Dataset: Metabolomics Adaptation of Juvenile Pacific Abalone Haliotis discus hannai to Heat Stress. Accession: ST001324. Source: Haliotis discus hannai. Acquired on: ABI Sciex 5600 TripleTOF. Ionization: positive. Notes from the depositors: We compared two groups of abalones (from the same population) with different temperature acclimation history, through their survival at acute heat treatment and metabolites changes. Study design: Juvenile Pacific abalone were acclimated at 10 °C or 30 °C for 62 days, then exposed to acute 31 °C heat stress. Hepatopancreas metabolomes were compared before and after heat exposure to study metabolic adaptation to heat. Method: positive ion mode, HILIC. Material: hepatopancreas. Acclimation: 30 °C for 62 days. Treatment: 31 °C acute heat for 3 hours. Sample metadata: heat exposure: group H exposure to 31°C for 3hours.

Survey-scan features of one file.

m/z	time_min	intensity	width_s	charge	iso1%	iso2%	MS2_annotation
542.323	2.89	4.3e6	3	1	27	-	C26H50NNaO7P+
522.355	2.89	3.7e6	3	1	26	-
500.276	2.89	8.2e5	3	1	25	-
166.072	2.89	5.5e5	3	1	6	-
359.257	2.89	5.3e4	3	1	24	-
1063.668	2.89	5.2e4	3	1	52	-
317.139	2.89	5.1e4	3	1	21	-
438.297	2.89	4.7e4	3	1	27	-
1009.622	2.89	3.8e4	3	1	58	-
480.306	2.89	3.7e4	4	1	29	-	C23H47NO7P+
468.308	2.90	4.0e6	3	1	22	4	C22H47NO7P+
510.352	2.90	1.8e5	3	1	25	-
116.143	2.90	3.5e4	3	-	-	-
989.651	2.90	3.1e4	3	1	54	-
520.337	2.91	5.7e5	3	1	28	-
508.338	2.92	5.5e4	3	1	28	-
496.339	2.93	7.7e6	3	1	22	3
466.290	2.93	7.0e4	4	1	27	-
991.672	2.93	5.9e4	3	1	54	17
135.015	2.94	3.2e6	4	1	4	-
518.322	2.94	7.7e5	2	1	24	-	C24H50NNaO7P+
100.935	2.94	1.4e5	4	1	1	-
119.990	2.94	1.1e5	4	1	3	-
90.915	2.94	8.2e4	4	-	-	-
516.307	2.95	5.9e5	3	1	28	-
494.322	2.95	5.8e5	3	1	26	-
454.291	2.95	8.5e4	3	1	24	-	C21H45NO7P+
476.274	2.95	2.8e4	3	1	17	-	C21H44NNaO7P+
483.328	2.96	1.7e5	3	1	17	-
502.292	2.97	2.5e5	3	1	27	6	C23H46NNaO7P+
468.308	3.01	7.0e6	3	1	22	3
500.275	3.01	3.4e5	3	1	26	-
440.276	3.01	5.4e4	4	1	32	-	C20H43NO7P+
450.294	3.01	3.4e4	3	1	21	-
480.307	3.02	2.4e5	3	1	27	-	LPE 18:1, C23H46NO7P [M+H]+
466.291	3.02	5.5e4	3	-	-	-	C22H45NO7P+
371.264	3.03	7.6e4	8	1	21	3
453.342	3.03	6.6e4	24	-	-	-
300.215	3.03	5.7e4	3	-	-	-	CAR 9:1, C16H29NO4 [M+H]+
245.094	3.03	2.9e4	3	1	14	-
455.296	3.05	5.1e4	2	-	-	-
141.998	3.05	3.3e4	3	-	-	-
476.275	3.05	2.7e4	3	1	26	-
288.217	3.07	8.6e4	3	1	13	2
452.276	3.07	3.2e4	3	-	-	-	LPE 16:1, C21H42NO7P [M+H]+
426.260	3.12	4.9e4	3	1	18	-
135.015	3.16	5.6e5	6	1	4	-
286.200	3.17	1.3e5	3	1	17	-	C15H28NO4+
124.085	3.17	4.4e4	68	-	-	-
98.974	3.22	3.3e4	22	-	-	-
274.200	3.23	3.6e4	4	1	17	2
455.188	3.25	6.2e4	3	1	20	-	C18H27N6O8+
112.050	3.25	5.3e4	4	-	-	-
227.175	3.28	9.6e4	24	-	-	-	C12H23N2O2+
377.144	3.33	3.2e5	4	1	19	3
399.126	3.33	3.3e4	4	-	-	-
215.174	3.35	3.5e4	24	-	-	-	C11H23N2O2+
291.069	3.39	9.5e4	4	1	11	-
307.041	3.39	3.4e4	3	1	12	7
260.185	3.40	2.6e5	3	1	12	2
559.148	3.40	1.1e5	3	1	22	4
325.757	3.40	5.0e4	4	2	42	-
428.115	3.40	3.3e4	2	-	-	-
137.045	3.41	1.4e6	3	-	-	-
269.087	3.41	2.8e5	3	1	11	2
537.167	3.41	1.7e5	3	1	20	4
138.054	3.44	9.0e6	4	1	5	-
275.101	3.44	3.3e5	3	1	17	-
78.033	3.44	4.5e4	4	1	10	-
94.064	3.45	4.8e5	4	1	6	-
231.111	3.45	7.1e4	3	1	14	-
187.121	3.45	6.7e4	3	1	13	-
124.038	3.46	2.8e5	3	1	6	-	nicotinic acid, C6H5NO2 [M+H]+
160.036	3.46	1.5e5	6	1	9	-
253.093	3.46	6.8e4	6	1	12	2
176.009	3.46	3.3e4	4	-	-	-
297.083	3.47	1.2e5	6	1	17	2	C14H14N2NaO4+
164.091	3.48	3.4e4	4	1	7	-
654.452	3.51	5.1e4	3	1	34	8
146.116	3.53	4.8e4	3	1	12	-
152.055	3.54	1.5e5	5	1	8	-
184.041	3.54	4.8e4	4	-	-	-
174.037	3.54	3.1e4	3	1	7	-
256.047	3.55	6.1e4	3	-	-	-
264.144	3.56	3.1e4	10	-	-	-
315.151	3.57	6.1e4	3	-	-	-
293.169	3.57	4.6e4	3	-	-	-
275.159	3.57	3.8e4	4	1	15	2
577.343	3.58	1.0e5	3	1	30	6
546.280	3.58	7.3e4	3	1	27	6	C26H45NO9P+
373.244	3.58	6.2e4	3	-	-	-	C17H33N4O5+
599.323	3.58	2.9e4	3	1	30	7
160.132	3.59	9.3e4	4	1	8	-
280.154	3.61	2.9e5	3	1	13	-	Phenylacetyl-carnitine, C15H22NO4 [M]+
544.265	3.61	6.4e4	3	1	25	-	C26H43NO9P+
249.143	3.62	4.4e4	3	-	-	-	C10H21N2O5+
231.132	3.62	3.5e4	3	1	13	-
453.342	3.63	4.7e4	41	-	-	-
256.047	3.63	3.6e4	4	-	-	-
158.026	3.64	5.3e4	3	-	-	-
